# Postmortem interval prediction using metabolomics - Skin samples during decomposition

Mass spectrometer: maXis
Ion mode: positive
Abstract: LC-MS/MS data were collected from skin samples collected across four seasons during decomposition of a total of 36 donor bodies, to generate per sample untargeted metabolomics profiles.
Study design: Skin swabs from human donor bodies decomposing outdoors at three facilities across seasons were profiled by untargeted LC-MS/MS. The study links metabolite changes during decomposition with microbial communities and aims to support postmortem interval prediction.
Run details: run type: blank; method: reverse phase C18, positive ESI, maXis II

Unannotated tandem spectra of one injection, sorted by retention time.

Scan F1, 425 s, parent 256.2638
95.072 / 77, 105.039 / 78, 158.155 / 100, 163.990 / 26, 195.117 / 83,
205.116 / 55, 237.202 / 55, 239.150 / 91, 240.140 / 82

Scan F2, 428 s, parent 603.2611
139.036 / 6, 141.074 / 9, 216.047 / 5, 233.076 / 7, 243.098 / 6,
261.036 / 7, 261.108 / 37, 262.125 / 5, 264.124 / 9, 285.071 / 4,
292.332 / 3, 337.089 / 15, 338.122 / 5, 365.138 / 100, 365.702 / 3,
366.024 / 8, 366.090 / 5, 366.136 / 12, 446.036 / 7, 565.203 / 6

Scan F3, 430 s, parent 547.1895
233.076 / 16, 234.075 / 1, 321.285 / 2, 337.104 / 100, 337.794 / 1,
338.039 / 2, 338.109 / 13, 339.086 / 3, 356.159 / 1, 545.366 / 1

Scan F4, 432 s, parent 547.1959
99.005 / 1, 159.991 / 2, 176.069 / 3, 233.080 / 24, 284.063 / 1,
305.133 / 2, 335.208 / 2, 336.932 / 2, 337.103 / 100, 337.334 / 1,
338.010 / 1, 338.101 / 27, 339.071 / 1, 339.099 / 2, 365.143 / 2,
531.159 / 1, 545.413 / 2

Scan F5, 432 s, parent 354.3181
97.103 / 8, 145.075 / 10, 170.976 / 8, 177.167 / 9, 230.156 / 8,
231.139 / 10, 273.229 / 5, 313.268 / 5, 321.320 / 18, 331.290 / 57,
332.295 / 26, 333.302 / 5, 338.339 / 7, 349.321 / 8, 352.214 / 9,
354.320 / 100

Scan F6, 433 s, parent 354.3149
85.101 / 8, 222.029 / 13, 236.056 / 7, 283.012 / 8, 313.298 / 19,
314.281 / 12, 326.879 / 10, 326.988 / 7, 331.022 / 9, 331.243 / 19,
331.303 / 73, 332.284 / 39, 333.304 / 8, 343.003 / 12, 351.743 / 9,
352.300 / 5, 354.312 / 100

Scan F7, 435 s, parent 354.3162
97.051 / 15, 113.026 / 19, 117.068 / 15, 124.084 / 15, 129.070 / 17,
228.169 / 16, 256.992 / 9, 285.086 / 19, 295.278 / 12, 313.274 / 29,
313.314 / 14, 325.002 / 5, 331.215 / 35, 331.307 / 96, 331.677 / 15,
332.285 / 19, 332.317 / 44, 332.872 / 4, 352.328 / 14, 354.317 / 100

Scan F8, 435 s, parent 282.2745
83.086 / 58, 97.104 / 80, 100.071 / 77, 113.122 / 66, 119.089 / 51,
123.116 / 64, 129.067 / 78, 149.129 / 36, 157.120 / 52, 165.105 / 83,
179.134 / 48, 179.153 / 30, 181.167 / 30, 187.158 / 49, 212.183 / 58,
216.901 / 42, 223.065 / 57, 245.008 / 40, 247.210 / 67, 247.225 / 50,
248.213 / 71, 265.262 / 100, 266.254 / 30, 269.044 / 52

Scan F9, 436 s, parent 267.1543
123.117 / 19, 135.109 / 17, 185.077 / 9, 209.078 / 24, 232.105 / 12,
245.062 / 18, 249.217 / 14, 250.149 / 16, 251.194 / 18, 267.153 / 100

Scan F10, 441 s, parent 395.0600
137.905 / 5, 327.238 / 9, 337.096 / 100, 338.040 / 9, 338.102 / 18,
338.404 / 13, 339.083 / 3, 353.284 / 7, 377.329 / 11

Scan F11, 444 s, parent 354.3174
77.009 / 9, 93.036 / 8, 95.019 / 8, 105.012 / 8, 113.076 / 8,
145.104 / 7, 216.917 / 5, 230.147 / 12, 233.061 / 6, 253.292 / 6,
255.087 / 6, 261.216 / 9, 311.297 / 6, 312.989 / 8, 313.237 / 9,
313.287 / 18, 314.285 / 7, 331.251 / 17, 331.303 / 61, 331.978 / 3,
332.308 / 27, 333.188 / 8, 333.273 / 11, 333.308 / 12, 349.311 / 13,
350.317 / 6, 351.244 / 8, 354.317 / 100

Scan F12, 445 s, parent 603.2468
140.065 / 6, 223.193 / 1, 226.956 / 6, 261.083 / 5, 261.119 / 28,
291.023 / 6, 292.933 / 5, 293.170 / 6, 335.011 / 6, 337.098 / 34,
338.077 / 5, 365.133 / 100, 366.027 / 8, 366.091 / 10, 366.141 / 28,
373.008 / 2, 393.291 / 4, 522.290 / 4

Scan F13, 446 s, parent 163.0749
105.012 / 9, 105.031 / 15, 106.035 / 5, 108.071 / 5, 163.072 / 100

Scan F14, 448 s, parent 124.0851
123.069 / 6, 123.087 / 6, 124.058 / 10, 124.087 / 100

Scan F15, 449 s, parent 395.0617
134.092 / 18, 137.096 / 13, 150.104 / 8, 213.193 / 14, 277.072 / 8,
325.191 / 10, 328.955 / 9, 331.172 / 10, 337.060 / 34, 337.104 / 100,
338.102 / 25, 339.212 / 8, 353.259 / 12, 353.294 / 17, 365.089 / 7,
393.113 / 6, 393.235 / 13, 393.304 / 9

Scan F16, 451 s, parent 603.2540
261.093 / 21, 277.149 / 6, 288.042 / 6, 290.148 / 10, 291.029 / 8,
291.161 / 10, 291.185 / 7, 337.068 / 9, 337.106 / 8, 347.011 / 6,
365.063 / 12, 365.093 / 12, 365.134 / 100, 366.132 / 29, 367.134 / 10,
395.055 / 7, 396.041 / 8, 410.478 / 4, 486.102 / 6, 566.228 / 5,
569.438 / 4, 586.214 / 4

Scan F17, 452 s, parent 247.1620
89.022 / 11, 124.063 / 12, 124.086 / 100, 125.062 / 9, 162.091 / 9,
189.118 / 13, 247.165 / 45

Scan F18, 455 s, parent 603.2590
163.077 / 9, 217.047 / 7, 233.079 / 6, 244.097 / 7, 259.103 / 10,
261.082 / 7, 261.110 / 30, 262.115 / 5, 287.111 / 3, 337.104 / 24,
365.035 / 6, 365.071 / 14, 365.136 / 100, 366.092 / 7, 366.124 / 7,
366.149 / 24, 368.154 / 7, 538.290 / 7

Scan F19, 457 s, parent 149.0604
149.035 / 12, 149.060 / 100, 149.268 / 2

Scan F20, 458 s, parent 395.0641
186.992 / 12, 327.226 / 17, 337.099 / 100, 338.092 / 20, 350.367 / 4,
378.297 / 4, 379.312 / 6, 393.294 / 13

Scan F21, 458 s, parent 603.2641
189.052 / 7, 225.117 / 9, 261.068 / 9, 261.112 / 31, 265.140 / 11,
337.108 / 12, 365.084 / 11, 365.141 / 100, 366.147 / 36, 391.196 / 7,
395.061 / 11, 563.118 / 3, 601.234 / 10

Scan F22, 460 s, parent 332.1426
105.037 / 14, 149.038 / 41, 149.060 / 100, 149.848 / 4, 150.062 / 18,
218.025 / 17, 275.089 / 11, 315.122 / 33, 330.075 / 12

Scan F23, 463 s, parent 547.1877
109.043 / 2, 213.981 / 2, 231.071 / 2, 233.044 / 4, 233.082 / 18,
234.082 / 7, 235.076 / 2, 307.093 / 3, 307.160 / 2, 335.188 / 2,
337.023 / 4, 337.107 / 100, 338.041 / 2, 338.099 / 14, 338.891 / 2,
339.096 / 4, 340.079 / 2, 340.112 / 3, 355.131 / 2, 365.100 / 2,
365.152 / 2, 369.080 / 2, 390.985 / 1, 411.107 / 2, 427.025 / 2,
521.452 / 2, 544.300 / 2, 544.457 / 2

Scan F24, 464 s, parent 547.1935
231.057 / 2, 233.020 / 2, 233.077 / 13, 233.114 / 2, 234.052 / 1,
261.079 / 1, 261.113 / 2, 268.254 / 2, 336.036 / 2, 336.988 / 1,
337.030 / 5, 337.100 / 100, 337.910 / 2, 338.033 / 3, 338.096 / 15,
338.412 / 2, 339.081 / 3, 339.119 / 2, 480.231 / 2

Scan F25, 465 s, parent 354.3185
95.087 / 21, 107.055 / 14, 113.077 / 14, 119.058 / 9, 131.092 / 14,
147.077 / 10, 167.101 / 16, 222.040 / 11, 230.144 / 12, 251.228 / 16,
252.281 / 15, 253.266 / 9, 272.206 / 15, 289.118 / 16, 294.989 / 13,
310.979 / 14, 313.264 / 19, 313.312 / 22, 330.348 / 9, 331.306 / 77,
332.275 / 36, 332.311 / 20, 333.303 / 9, 349.281 / 11, 349.304 / 12,
350.314 / 7, 354.321 / 100

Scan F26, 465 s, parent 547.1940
233.033 / 3, 233.077 / 14, 234.088 / 3, 234.802 / 1, 249.895 / 3,
281.142 / 2, 307.150 / 2, 317.238 / 2, 334.793 / 1, 336.914 / 2,
336.976 / 4, 337.022 / 6, 337.103 / 100, 338.105 / 20, 339.091 / 3,
339.113 / 3, 340.125 / 3, 382.098 / 2

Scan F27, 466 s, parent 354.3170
117.073 / 11, 122.069 / 16, 131.081 / 12, 169.137 / 20, 217.154 / 15,
222.038 / 10, 234.078 / 11, 245.213 / 14, 257.214 / 8, 271.129 / 14,
271.240 / 7, 313.296 / 20, 331.139 / 6, 331.300 / 100, 332.219 / 9,
332.312 / 31, 332.819 / 5, 333.080 / 7, 333.289 / 8, 333.728 / 5,
334.281 / 14, 350.146 / 5, 352.216 / 17

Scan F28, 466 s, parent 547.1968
93.069 / 5, 191.024 / 4, 233.076 / 10, 234.074 / 3, 310.172 / 4,
335.119 / 3, 336.214 / 1, 336.924 / 4, 337.009 / 2, 337.107 / 100,
337.287 / 1, 338.051 / 6, 338.108 / 25, 339.099 / 8, 368.745 / 1,
465.258 / 4, 522.585 / 3, 545.372 / 3

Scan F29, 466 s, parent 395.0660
325.191 / 15, 335.135 / 12, 336.940 / 16, 337.018 / 10, 337.080 / 26,
337.110 / 100, 338.101 / 11, 353.261 / 10, 380.331 / 8, 393.280 / 18

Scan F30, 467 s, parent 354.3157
93.040 / 12, 97.049 / 9, 121.068 / 6, 131.093 / 15, 147.088 / 13,
216.933 / 10, 222.055 / 3, 233.041 / 9, 233.080 / 6, 251.283 / 8,
297.112 / 8, 313.252 / 7, 313.295 / 16, 314.293 / 8, 315.153 / 10,
331.218 / 8, 331.307 / 86, 332.220 / 8, 332.297 / 38, 332.313 / 36,
333.293 / 9, 333.322 / 7, 349.297 / 9, 349.317 / 9, 350.319 / 17,
352.101 / 6, 352.230 / 10, 354.315 / 100

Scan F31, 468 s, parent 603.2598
181.164 / 11, 185.882 / 3, 213.137 / 12, 216.915 / 6, 233.064 / 7,
260.982 / 7, 261.105 / 37, 262.098 / 5, 262.121 / 5, 289.111 / 5,
289.146 / 8, 291.099 / 8, 337.100 / 19, 344.032 / 3, 346.705 / 4,
365.027 / 10, 365.139 / 100, 366.144 / 25, 381.061 / 6, 561.275 / 6

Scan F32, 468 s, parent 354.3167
95.009 / 16, 105.031 / 8, 113.082 / 8, 117.055 / 6, 135.085 / 8,
147.089 / 10, 167.119 / 10, 225.142 / 7, 229.189 / 6, 230.104 / 7,
230.143 / 8, 231.115 / 10, 233.098 / 9, 285.260 / 7, 297.173 / 6,
312.041 / 6, 313.283 / 20, 315.291 / 8, 324.020 / 6, 331.236 / 8,
331.275 / 49, 331.308 / 71, 332.295 / 42, 333.288 / 12, 349.314 / 8,
351.287 / 8, 352.204 / 9, 354.315 / 100

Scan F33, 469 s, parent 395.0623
177.115 / 23, 223.095 / 14, 327.177 / 16, 333.301 / 10, 337.000 / 9,
337.057 / 25, 337.095 / 100, 337.186 / 22, 338.076 / 26, 338.109 / 16,
339.105 / 6, 372.034 / 7, 372.841 / 22, 393.189 / 12, 393.288 / 5

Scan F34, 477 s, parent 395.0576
185.011 / 18, 187.193 / 8, 191.065 / 10, 223.093 / 18, 240.901 / 12,
261.079 / 9, 273.183 / 12, 336.979 / 11, 337.025 / 20, 337.101 / 100,
338.107 / 30, 355.064 / 11, 370.122 / 7, 373.198 / 13, 393.245 / 19,
393.312 / 15

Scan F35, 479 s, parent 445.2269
130.086 / 18, 232.888 / 22, 233.063 / 32, 233.094 / 39, 234.079 / 12,
239.046 / 16, 259.031 / 14, 343.159 / 14, 371.098 / 13, 371.142 / 15,
378.155 / 14, 390.187 / 23, 443.227 / 15, 443.332 / 14, 445.228 / 100

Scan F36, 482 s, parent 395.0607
177.112 / 13, 337.059 / 35, 337.107 / 100, 338.125 / 38, 393.285 / 5

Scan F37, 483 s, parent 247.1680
124.087 / 100, 129.061 / 31, 137.088 / 17, 148.091 / 12, 190.136 / 27,
201.142 / 29, 206.143 / 19, 247.166 / 89

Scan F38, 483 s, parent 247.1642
124.085 / 100, 125.102 / 4, 165.118 / 41, 189.113 / 15, 190.117 / 15,
228.116 / 17, 247.162 / 79

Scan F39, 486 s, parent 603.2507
117.090 / 12, 177.105 / 7, 184.890 / 12, 233.078 / 26, 260.091 / 8,
261.109 / 30, 275.119 / 6, 281.066 / 12, 289.117 / 7, 291.119 / 16,
305.089 / 3, 337.101 / 31, 338.103 / 12, 339.084 / 9, 344.950 / 7,
364.962 / 7, 364.994 / 8, 365.128 / 100, 366.058 / 8, 366.100 / 7,
366.145 / 32, 377.337 / 6, 402.806 / 5, 416.233 / 6, 422.860 / 9,
431.382 / 8

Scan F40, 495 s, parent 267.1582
121.066 / 6, 135.110 / 8, 263.062 / 4, 265.250 / 9, 267.156 / 100

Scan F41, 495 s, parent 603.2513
100.076 / 2, 162.844 / 3, 184.882 / 4, 233.038 / 4, 233.079 / 6,
261.021 / 5, 261.109 / 15, 262.116 / 4, 291.104 / 4, 293.143 / 4,
337.067 / 3, 337.104 / 14, 338.102 / 5, 365.137 / 100, 365.407 / 2,
366.101 / 3, 366.142 / 11, 366.206 / 2, 367.125 / 8, 382.121 / 2,
393.099 / 4, 394.182 / 3, 417.253 / 5, 433.059 / 6, 559.200 / 4,
601.328 / 2

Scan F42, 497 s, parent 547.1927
192.984 / 4, 203.062 / 4, 231.799 / 4, 232.086 / 2, 233.080 / 17,
233.746 / 3, 234.159 / 1, 243.940 / 3, 306.138 / 2, 336.973 / 3,
337.105 / 100, 338.038 / 5, 338.106 / 35, 338.825 / 1, 339.096 / 3,
339.118 / 4, 340.036 / 2, 342.930 / 2, 420.172 / 3

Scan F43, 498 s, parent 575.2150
175.130 / 5, 224.097 / 4, 233.082 / 6, 244.067 / 8, 251.149 / 9,
259.092 / 4, 261.069 / 8, 261.101 / 23, 262.094 / 6, 265.942 / 2,
269.136 / 3, 289.102 / 3, 321.112 / 3, 326.157 / 6, 332.191 / 4,
337.046 / 9, 337.105 / 85, 338.043 / 8, 338.103 / 17, 365.050 / 11,
365.131 / 100, 366.082 / 11, 366.124 / 17, 367.152 / 8, 389.196 / 4,
408.114 / 4, 536.939 / 5, 573.543 / 5

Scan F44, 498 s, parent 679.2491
243.101 / 1, 337.103 / 47, 338.105 / 10, 339.113 / 1, 365.134 / 100,
366.140 / 25, 367.135 / 4

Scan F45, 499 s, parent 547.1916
193.009 / 4, 233.043 / 4, 233.072 / 10, 234.082 / 4, 235.893 / 3,
261.033 / 3, 275.085 / 3, 290.054 / 2, 305.140 / 9, 306.009 / 2,
306.140 / 8, 313.150 / 2, 323.113 / 3, 323.145 / 5, 327.034 / 3,
336.953 / 5, 337.002 / 5, 337.104 / 100, 338.107 / 21, 338.998 / 1,
341.203 / 1, 341.391 / 2, 344.091 / 1, 365.127 / 2, 483.513 / 2,
499.318 / 1

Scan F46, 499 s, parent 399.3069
149.056 / 11, 337.045 / 12, 337.066 / 10, 337.107 / 38, 338.106 / 4,
338.314 / 6, 339.073 / 15, 355.274 / 7, 358.127 / 10, 375.956 / 12,
380.287 / 10, 380.991 / 16, 399.310 / 100

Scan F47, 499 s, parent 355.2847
117.067 / 17, 141.094 / 6, 222.047 / 11, 230.006 / 4, 239.058 / 7,
313.290 / 5, 331.248 / 6, 331.293 / 13, 331.319 / 18, 332.311 / 8,
355.281 / 100

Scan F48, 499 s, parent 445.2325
156.827 / 8, 164.082 / 14, 225.020 / 12, 233.045 / 16, 233.081 / 14,
234.053 / 13, 259.022 / 11, 303.019 / 13, 337.073 / 7, 338.101 / 11,
345.180 / 9, 372.168 / 20, 389.168 / 22, 390.180 / 6, 442.439 / 10,
443.292 / 18, 443.329 / 28, 445.234 / 100

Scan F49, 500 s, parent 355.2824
132.095 / 5, 163.069 / 5, 222.045 / 2, 282.234 / 2, 313.276 / 5,
314.304 / 3, 331.259 / 6, 331.303 / 14, 333.942 / 3, 343.093 / 5,
353.198 / 3, 353.280 / 7, 355.282 / 100

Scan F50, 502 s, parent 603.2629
115.075 / 8, 191.055 / 8, 255.814 / 6, 259.096 / 6, 259.139 / 5,
261.074 / 22, 261.109 / 38, 262.069 / 7, 262.112 / 13, 287.058 / 5,
289.155 / 8, 290.179 / 4, 305.118 / 9, 314.194 / 7, 337.072 / 10,
337.101 / 7, 338.117 / 6, 357.983 / 8, 365.049 / 5, 365.135 / 100,
366.059 / 3, 366.137 / 41, 367.111 / 8, 367.150 / 4, 389.257 / 7,
393.293 / 7, 395.023 / 6, 574.089 / 5

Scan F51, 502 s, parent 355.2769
218.091 / 10, 233.071 / 6, 331.267 / 9, 333.782 / 4, 353.182 / 7,
353.343 / 5, 355.278 / 100
